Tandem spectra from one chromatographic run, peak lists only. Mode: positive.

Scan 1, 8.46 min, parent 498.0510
mz,intensity
322.930,7
326.908,9
328.901,19
361.957,9
368.920,13
423.966,7
454.025,100
455.026,17
456.020,55
457.022,8
480.041,77
481.043,21
482.035,32
483.042,8

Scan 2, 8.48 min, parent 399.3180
mz,intensity
98.989,4
107.090,7
108.060,3
147.146,8
161.013,4
161.062,3
184.076,6
231.164,3
327.011,4
328.190,3
334.948,3
340.160,3
342.015,3
399.315,100

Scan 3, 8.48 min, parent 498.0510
mz,intensity
322.926,7
326.906,11
328.905,28
330.903,14
354.022,8
355.905,7
368.923,13
370.926,13
454.022,100
455.032,19
456.020,61
480.039,90
481.038,9
482.042,28

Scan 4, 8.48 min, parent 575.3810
mz,intensity
113.060,100
155.057,24
244.177,22
255.179,82
256.182,23
264.122,25
328.880,25
335.177,22
376.063,46
461.319,30
480.000,23
481.990,26
531.382,89
532.403,33

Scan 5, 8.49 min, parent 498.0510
mz,intensity
245.914,10
296.930,10
326.902,13
328.900,22
330.897,14
354.023,19
368.920,17
423.978,12
454.025,100
455.027,23
456.019,47
480.041,75
481.041,14
482.037,21

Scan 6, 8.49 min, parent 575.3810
mz,intensity
113.056,19
160.077,43
255.167,46
255.181,69
256.167,37
295.311,25
356.368,20
375.272,45
474.817,22
479.995,32
487.322,32
488.339,25
531.388,100
532.408,34

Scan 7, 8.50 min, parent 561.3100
mz,intensity
151.040,11
337.164,11
376.070,85
377.068,25
378.067,9
392.104,28
393.103,18
395.084,9
413.190,31
418.080,14
428.221,41
441.209,12
473.096,9
561.309,100

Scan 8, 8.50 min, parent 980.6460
mz,intensity
86.099,38
185.171,44
201.130,62
213.165,88
229.127,29
297.190,27
310.206,100
328.194,50
328.223,74
329.209,37
409.279,35
427.275,60
441.281,30
540.377,24

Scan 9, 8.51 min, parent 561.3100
mz,intensity
305.991,14
337.163,11
367.173,15
376.064,70
377.072,22
378.066,18
392.098,13
393.106,11
394.096,14
413.198,29
418.079,14
428.222,55
429.216,12
561.307,100

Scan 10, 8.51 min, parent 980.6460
mz,intensity
86.100,36
185.168,37
201.127,35
213.166,58
229.126,20
282.207,21
310.208,50
311.206,14
312.231,17
328.206,100
409.282,21
427.282,52
441.287,27
540.379,25

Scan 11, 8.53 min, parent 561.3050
mz,intensity
292.094,12
292.981,47
337.166,15
367.178,12
376.069,91
378.066,25
392.107,28
394.078,13
413.192,62
414.203,14
428.218,50
429.228,17
457.245,12
561.307,100

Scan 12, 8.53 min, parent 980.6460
mz,intensity
86.100,58
185.169,70
201.127,42
213.163,60
229.124,48
245.189,40
310.209,88
328.217,100
409.280,40
410.276,27
427.269,87
441.271,34
522.358,28
540.381,37

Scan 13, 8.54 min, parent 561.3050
mz,intensity
292.988,19
365.175,12
367.171,14
376.069,55
377.051,20
392.097,28
393.105,16
407.263,10
413.194,31
418.085,17
428.216,46
429.222,17
481.000,11
561.305,100

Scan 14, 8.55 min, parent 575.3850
mz,intensity
144.084,15
212.071,18
255.180,14
272.146,7
389.259,12
405.097,8
425.295,7
480.276,10
485.321,14
487.330,51
531.389,29
532.417,11
533.405,14
575.387,100

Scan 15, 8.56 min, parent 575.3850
mz,intensity
95.090,10
107.096,15
117.073,6
143.080,6
296.172,8
441.323,17
443.326,13
479.995,9
487.332,18
488.331,12
511.322,7
531.385,39
532.391,11
575.385,100

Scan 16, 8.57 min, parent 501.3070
mz,intensity
118.040,8
199.155,10
213.101,7
305.159,8
306.164,12
331.900,10
387.236,100
387.315,12
388.230,34
457.323,12
459.311,9
483.282,11
484.306,14
501.309,19

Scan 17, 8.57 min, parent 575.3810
mz,intensity
117.075,9
255.175,9
279.009,11
295.316,13
441.319,10
442.337,8
459.331,9
485.314,7
486.312,9
487.335,24
488.330,13
531.397,39
532.393,22
575.382,100

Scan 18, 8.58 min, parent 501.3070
mz,intensity
84.083,5
124.080,5
185.094,8
199.080,8
221.147,5
294.935,6
307.171,5
328.135,5
377.115,7
387.238,100
388.237,11
430.279,5
458.329,11
461.332,5

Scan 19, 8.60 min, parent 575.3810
mz,intensity
130.087,9
151.022,10
254.127,11
255.181,7
256.180,13
323.989,9
377.224,6
377.254,8
487.286,7
487.333,11
503.297,12
531.388,44
532.397,11
575.375,100

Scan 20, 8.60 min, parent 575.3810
mz,intensity
113.059,8
119.087,5
172.115,9
180.099,5
255.179,16
351.236,5
376.058,5
431.334,8
441.312,8
443.329,9
487.327,11
504.327,7
531.393,48
575.387,100

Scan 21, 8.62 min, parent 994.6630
mz,intensity
86.099,30
199.186,58
201.128,22
227.180,61
229.126,29
310.208,83
328.186,24
328.216,99
342.207,35
413.300,23
423.289,44
441.293,100
442.304,24
554.390,33

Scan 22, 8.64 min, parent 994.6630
mz,intensity
86.099,22
199.185,52
201.129,51
227.180,60
229.125,32
310.208,60
328.192,47
328.220,67
342.208,45
423.291,36
441.290,100
526.375,26
536.389,19
554.384,30

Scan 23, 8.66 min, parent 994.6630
mz,intensity
86.100,60
130.053,24
199.185,49
201.128,39
227.182,99
282.209,24
310.205,54
328.212,100
342.211,51
395.273,49
423.293,47
441.276,53
441.305,75
554.387,61

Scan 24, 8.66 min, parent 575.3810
mz,intensity
174.125,6
204.075,7
255.173,18
256.177,6
441.322,6
447.095,7
448.113,8
485.319,8
486.323,14
487.301,6
503.325,7
531.396,36
557.417,7
575.388,100

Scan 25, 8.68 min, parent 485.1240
mz,intensity
132.054,18
136.064,6
141.104,6
154.128,7
167.953,7
185.168,5
203.145,16
219.182,100
227.963,5
281.114,7
311.218,11
354.413,6
386.112,9
485.124,35

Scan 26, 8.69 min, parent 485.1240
mz,intensity
86.097,13
103.065,7
106.076,14
132.051,25
154.123,19
167.958,22
186.180,5
203.147,17
219.182,52
227.177,5
227.961,28
407.785,6
409.294,6
485.124,100

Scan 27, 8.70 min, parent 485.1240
mz,intensity
132.045,2
132.055,3
154.127,3
185.167,3
201.123,2
203.143,5
219.179,20
220.181,4
227.963,6
235.124,3
275.054,2
392.206,2
421.263,2
485.119,100

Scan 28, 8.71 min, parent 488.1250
mz,intensity
72.052,17
86.098,16
95.089,15
128.085,24
132.057,26
154.128,72
187.964,15
203.151,31
219.181,100
220.183,55
227.966,15
229.960,26
401.182,18
411.284,20

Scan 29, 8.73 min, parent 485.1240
mz,intensity
84.049,2
86.099,11
117.022,2
139.051,3
151.120,2
161.095,2
198.183,2
201.132,2
203.149,3
207.030,4
219.179,9
227.964,2
229.052,2
485.123,100

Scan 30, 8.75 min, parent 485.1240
mz,intensity
84.048,5
145.102,4
146.009,8
154.131,10
209.029,7
219.178,5
219.997,5
227.959,15
238.962,5
255.019,4
334.017,6
390.093,6
468.051,4
485.121,100

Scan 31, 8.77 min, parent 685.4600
mz,intensity
86.098,60
183.112,14
199.184,100
200.192,9
201.128,43
227.183,51
229.123,16
328.195,16
329.201,20
342.213,10
405.994,12
494.020,29
522.113,12
548.028,13

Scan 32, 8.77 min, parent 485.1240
mz,intensity
77.041,10
101.060,8
140.148,12
148.030,13
152.018,8
166.086,16
182.165,13
216.100,10
227.097,9
283.909,8
331.182,9
390.093,12
434.095,9
485.130,100

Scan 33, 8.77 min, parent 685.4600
mz,intensity
86.100,36
183.115,31
185.168,29
199.185,100
200.187,25
201.125,61
213.168,30
227.181,83
229.121,35
296.203,30
328.189,52
375.283,19
395.276,21
494.008,47

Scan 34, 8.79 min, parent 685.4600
mz,intensity
86.098,29
183.125,16
185.167,16
199.184,100
201.131,34
227.179,65
245.193,13
282.183,13
295.249,17
328.200,21
342.205,25
441.289,11
494.010,19
548.034,12

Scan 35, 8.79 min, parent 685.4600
mz,intensity
86.101,69
154.164,12
185.166,21
199.184,100
201.127,61
202.124,11
215.112,14
227.181,49
229.123,22
245.192,19
311.161,9
328.189,21
341.712,12
396.272,9

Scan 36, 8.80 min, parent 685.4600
mz,intensity
86.098,65
183.117,18
185.173,28
187.118,14
199.185,100
201.126,36
215.113,15
227.178,84
296.202,22
297.195,18
298.135,16
328.192,32
353.261,15
548.035,17

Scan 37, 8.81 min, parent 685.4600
mz,intensity
86.102,36
154.163,12
183.120,16
199.185,100
201.128,54
227.180,29
228.186,20
229.119,19
248.138,19
267.247,18
281.232,13
310.194,17
328.188,31
342.196,26

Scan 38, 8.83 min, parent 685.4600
mz,intensity
86.103,31
154.163,13
199.185,39
201.139,19
215.100,15
227.183,34
292.981,18
313.125,13
328.188,43
342.209,35
383.201,14
448.298,25
494.015,66
548.029,100

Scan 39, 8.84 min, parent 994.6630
mz,intensity
86.100,35
199.186,44
201.129,34
227.180,61
229.125,24
310.208,64
328.210,92
342.210,32
395.277,22
423.291,42
441.294,100
442.296,21
554.380,42
685.462,21

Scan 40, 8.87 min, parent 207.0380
mz,intensity
72.047,25
78.009,7
78.989,100
80.980,35
102.040,21
105.038,6
105.996,10
109.018,8
115.055,19
120.051,15
128.061,12
140.988,11
146.066,18
178.080,9

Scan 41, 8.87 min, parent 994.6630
mz,intensity
86.100,35
199.185,39
201.127,29
227.180,58
229.124,18
245.191,12
310.205,52
328.216,70
342.211,28
395.273,16
423.293,30
441.292,100
554.383,23
685.456,12

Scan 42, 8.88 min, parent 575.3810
mz,intensity
113.060,8
137.091,11
151.038,11
281.185,7
390.083,41
391.090,8
441.320,22
442.323,11
460.336,8
461.307,21
462.321,9
531.396,41
532.400,16
575.380,100

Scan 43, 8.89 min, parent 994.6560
mz,intensity
86.100,33
199.184,49
201.128,31
227.180,83
229.124,37
283.209,29
310.207,79
328.207,100
342.210,48
423.290,67
441.280,71
441.311,31
526.380,20
554.388,34

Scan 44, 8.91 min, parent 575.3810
mz,intensity
288.951,8
305.998,10
378.218,13
390.079,45
391.079,21
423.274,10
433.094,10
441.303,9
441.327,12
443.342,20
461.333,8
531.362,10
531.399,27
575.382,100

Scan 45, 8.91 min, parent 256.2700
mz,intensity
69.073,11
71.087,10
74.065,17
79.059,20
81.073,7
88.079,100
91.054,13
97.070,7
102.093,34
103.100,7
107.091,10
109.025,19
218.961,8
256.272,15

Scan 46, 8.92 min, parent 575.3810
mz,intensity
305.973,11
334.020,12
390.086,93
391.093,20
392.074,13
432.093,17
441.150,9
443.343,12
444.332,10
461.306,15
487.221,15
531.388,54
532.391,16
575.387,100

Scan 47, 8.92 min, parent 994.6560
mz,intensity
86.100,28
199.184,48
201.131,27
227.182,68
310.210,66
326.250,24
328.188,31
328.220,63
395.272,24
423.287,45
441.272,27
441.299,100
671.434,22
685.464,22

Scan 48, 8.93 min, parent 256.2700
mz,intensity
102.091,8
116.109,11
117.072,12
121.100,10
128.071,9
129.087,19
130.129,16
145.110,8
181.103,10
200.208,21
227.145,8
227.157,9
241.104,9
256.270,100

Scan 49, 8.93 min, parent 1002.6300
mz,intensity
391.275,1
463.262,2
594.355,3
629.433,1
693.430,6
694.424,2
700.471,4
772.455,6
773.463,2
790.468,3
903.556,5
904.560,2
930.630,2
1002.626,100

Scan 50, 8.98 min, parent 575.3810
mz,intensity
81.071,13
113.060,12
192.072,9
334.020,31
369.284,9
390.083,50
391.085,25
392.078,18
395.884,13
441.319,11
513.358,9
531.394,92
559.148,9
575.381,100

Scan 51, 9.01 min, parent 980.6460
mz,intensity
86.099,25
185.170,15
199.186,35
201.128,31
227.182,46
229.123,21
310.208,44
328.207,100
342.209,16
395.274,16
423.289,27
441.295,92
554.383,20
671.443,15

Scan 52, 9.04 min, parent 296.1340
mz,intensity
105.037,13
115.058,16
141.073,28
151.059,12
152.066,11
196.078,14
197.063,35
224.074,18
225.059,39
226.057,14
252.072,100
266.091,25
267.094,34
296.135,25

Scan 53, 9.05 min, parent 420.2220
mz,intensity
83.049,11
94.072,6
109.072,7
116.057,5
121.065,6
133.103,6
195.006,7
239.159,11
260.159,6
289.157,6
318.115,18
319.146,6
336.132,12
420.224,100

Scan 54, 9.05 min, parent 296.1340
mz,intensity
105.038,16
115.056,16
141.074,29
195.083,14
196.080,18
197.066,50
224.076,25
225.060,62
226.061,24
252.073,100
253.074,23
266.085,28
267.095,28
296.132,39

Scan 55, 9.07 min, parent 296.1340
mz,intensity
105.040,13
115.059,16
139.061,11
141.073,17
179.088,11
197.064,25
224.073,13
225.062,44
226.056,20
252.073,100
253.073,12
266.087,19
267.099,22
296.133,20

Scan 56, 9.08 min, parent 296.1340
mz,intensity
115.059,21
141.072,35
167.072,19
168.060,22
178.075,19
196.081,24
197.063,48
224.076,31
225.062,83
226.061,30
252.071,100
266.086,24
267.096,45
296.136,46

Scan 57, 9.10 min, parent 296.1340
mz,intensity
105.035,23
141.075,84
165.073,31
173.064,35
195.088,24
197.063,40
197.086,53
224.083,29
225.062,100
226.057,31
238.093,34
252.073,82
267.091,22
281.110,24

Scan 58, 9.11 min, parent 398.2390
mz,intensity
121.032,11
149.028,100
150.031,8
240.108,14
252.072,6
266.088,9

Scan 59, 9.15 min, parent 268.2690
mz,intensity
86.099,96
87.105,5
140.112,9
156.141,5
268.271,100

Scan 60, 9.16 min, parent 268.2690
mz,intensity
86.100,100
87.103,7
268.271,82

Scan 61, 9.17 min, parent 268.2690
mz,intensity
86.100,100
87.103,7
112.074,4
142.129,4
268.269,99

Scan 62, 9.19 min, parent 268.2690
mz,intensity
69.071,2
84.085,4
86.099,61
102.094,3
112.077,3
126.094,3
140.107,2
142.125,6
170.157,3
268.270,100

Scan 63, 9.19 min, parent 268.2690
mz,intensity
67.058,3
84.085,6
86.100,71
87.102,4
112.082,6
138.957,6
142.125,5
156.144,6
173.110,3
260.886,3
268.270,100

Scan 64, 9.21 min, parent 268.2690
mz,intensity
69.073,6
71.085,6
84.083,6
86.100,90
87.102,16
96.091,12
102.095,6
118.071,6
140.112,6
142.130,16
156.141,12
171.119,5
224.082,4
268.269,100

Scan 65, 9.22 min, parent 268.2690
mz,intensity
84.086,13
86.100,96
91.056,5
94.030,5
102.093,8
119.092,4
133.108,5
143.084,5
143.094,10
156.143,11
168.062,6
170.159,4
206.071,9
268.273,100

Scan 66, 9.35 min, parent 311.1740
mz,intensity
77.042,6
91.058,7
105.073,11
107.052,8
118.081,13
133.104,5
135.048,71
136.051,5
146.077,18
161.101,100
162.105,10

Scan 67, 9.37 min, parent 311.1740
mz,intensity
77.042,5
91.058,5
105.074,9
107.053,7
118.081,11
133.105,5
135.048,66
146.077,16
161.101,100
162.104,8

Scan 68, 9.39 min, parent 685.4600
mz,intensity
72.084,7
86.099,58
154.164,7
183.115,11
185.168,13
199.185,100
201.130,44
213.164,10
215.108,8
227.182,41
229.127,12
267.249,8
328.199,19
441.272,10

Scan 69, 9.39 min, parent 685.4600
mz,intensity
86.100,73
87.100,10
154.165,12
199.186,100
200.188,17
201.129,61
215.107,15
227.181,85
229.126,21
245.196,12
326.202,10
328.193,45
342.209,16
441.286,9

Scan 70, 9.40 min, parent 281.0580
mz,intensity
69.073,55
77.042,36
79.058,52
81.075,52
83.089,59
91.059,31
93.073,100
95.089,80
97.066,69
97.105,59
107.088,60
109.104,45
121.104,38
248.998,26

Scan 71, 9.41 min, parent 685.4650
mz,intensity
86.099,52
187.109,9
199.185,100
200.189,14
201.129,43
213.164,10
227.181,61
229.123,18
245.194,9
296.186,10
328.196,27
342.207,13
395.265,10
441.280,16

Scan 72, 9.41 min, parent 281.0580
mz,intensity
67.058,20
69.072,45
79.057,35
81.072,46
83.089,43
86.064,21
91.057,26
93.073,100
95.089,63
97.068,26
97.105,39
107.089,31
109.106,21
111.082,20

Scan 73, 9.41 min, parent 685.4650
mz,intensity
86.100,62
183.117,14
185.169,16
199.185,100
200.189,10
201.128,45
213.164,10
215.108,12
227.181,43
229.123,15
245.191,10
296.205,8
328.192,18
441.281,13

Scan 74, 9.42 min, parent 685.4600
mz,intensity
86.101,65
183.118,11
199.186,100
200.187,13
201.126,68
215.109,18
227.180,73
228.184,12
229.124,19
245.190,13
296.208,11
328.194,21
329.195,11
441.273,12

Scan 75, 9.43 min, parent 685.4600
mz,intensity
86.100,60
183.121,8
185.169,11
199.186,100
201.129,43
213.160,11
227.182,63
228.186,15
229.124,28
267.249,9
296.197,15
328.190,27
342.212,11
395.276,22

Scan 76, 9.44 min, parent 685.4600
mz,intensity
86.101,54
161.076,7
183.116,13
199.186,100
201.129,52
215.112,7
227.180,35
228.179,7
229.122,16
267.253,7
328.198,20
342.210,9
395.273,11
455.276,7

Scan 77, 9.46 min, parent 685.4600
mz,intensity
72.082,8
86.099,44
199.184,100
200.185,28
201.130,53
201.187,8
227.183,63
229.124,19
295.260,10
296.200,7
328.195,22
342.208,7
395.271,8
420.074,10

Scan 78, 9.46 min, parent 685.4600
mz,intensity
86.099,100
132.092,12
185.168,31
188.124,19
199.184,87
200.190,16
201.133,38
227.181,75
229.127,14
245.186,16
267.247,22
328.195,17
342.209,13
395.264,20

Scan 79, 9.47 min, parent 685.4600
mz,intensity
86.100,29
183.120,32
199.186,100
200.188,32
201.126,69
215.109,15
227.179,38
228.189,14
229.126,53
314.211,16
328.199,37
395.271,13
526.090,28
668.436,17

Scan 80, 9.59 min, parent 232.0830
mz,intensity
150.051,8
151.059,42
152.063,8
175.059,5
176.067,100
177.071,45
178.078,5
201.063,6
202.070,13
203.078,71
204.085,25
232.082,9

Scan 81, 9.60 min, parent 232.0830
mz,intensity
150.050,8
151.058,40
152.064,6
175.059,6
176.067,100
177.071,44
178.075,6
201.063,5
202.070,14
203.078,71
204.084,28
232.081,13

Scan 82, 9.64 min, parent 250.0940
mz,intensity
77.042,11
104.054,5
105.037,13
151.059,34
152.064,9
175.059,4
176.067,95
177.072,59
178.080,28
202.070,15
203.078,100
204.085,61
205.088,8
232.082,13

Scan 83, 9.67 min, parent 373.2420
mz,intensity
88.074,5
88.084,6
91.058,10
92.060,5
95.087,7
106.089,22
173.050,10
200.117,8
221.159,8
229.127,23
229.251,4
258.155,5
311.309,5
373.242,100

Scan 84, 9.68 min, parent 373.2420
mz,intensity
88.082,7
89.077,8
91.060,18
106.088,22
121.072,4
124.125,4
213.123,5
229.128,6
230.121,5
230.134,4
240.203,4
241.080,6
343.097,4
373.244,100

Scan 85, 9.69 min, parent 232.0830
mz,intensity
77.042,5
150.051,5
151.059,34
152.066,5
175.060,5
176.066,100
177.072,32
201.065,4
202.069,14
203.078,69
204.082,25
232.082,5

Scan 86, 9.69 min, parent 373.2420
mz,intensity
73.051,5
88.079,24
93.074,10
97.104,5
106.090,21
149.065,7
169.112,4
183.123,3
195.118,4
229.135,4
267.009,4
290.973,4
305.997,5
373.240,100

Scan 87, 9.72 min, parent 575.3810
mz,intensity
113.058,4
291.178,2
373.255,2
374.258,4
441.322,5
442.330,3
443.332,4
461.311,9
462.322,2
485.308,11
486.321,5
531.391,8
532.394,4
575.382,100

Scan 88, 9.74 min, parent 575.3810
mz,intensity
113.061,2
361.263,2
373.259,4
405.248,2
441.322,9
442.324,3
461.312,12
462.315,2
485.309,15
486.313,4
487.322,5
531.356,2
531.396,6
575.381,100

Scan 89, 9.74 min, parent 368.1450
mz,intensity
59.992,21
77.042,14
79.058,10
91.057,75
92.060,6
107.052,8
116.056,100
118.114,5
135.046,4
147.119,5
172.121,56
173.123,8
204.089,14
205.094,5

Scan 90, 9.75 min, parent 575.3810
mz,intensity
113.061,3
286.894,1
291.186,1
361.243,2
373.255,5
441.322,7
442.343,2
461.313,7
462.318,4
485.312,11
486.324,1
487.328,4
531.391,8
575.384,100

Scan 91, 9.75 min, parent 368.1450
mz,intensity
59.994,10
77.042,4
79.057,23
91.057,100
92.061,10
107.048,20
107.089,4
116.056,98
117.061,12
119.053,8
172.119,49

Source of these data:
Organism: Bacillus velezensis and Gaeumannomyces graminis
Mass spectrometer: Xevo G2 Q-Tof
Preparation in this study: Extracts from agar cultures analysed by LC-MS on a Xevo G2 Q-Tof, centroid data; three injections per sample.
Setting: interaction zone
Treatment: co-culture with G. graminis
Data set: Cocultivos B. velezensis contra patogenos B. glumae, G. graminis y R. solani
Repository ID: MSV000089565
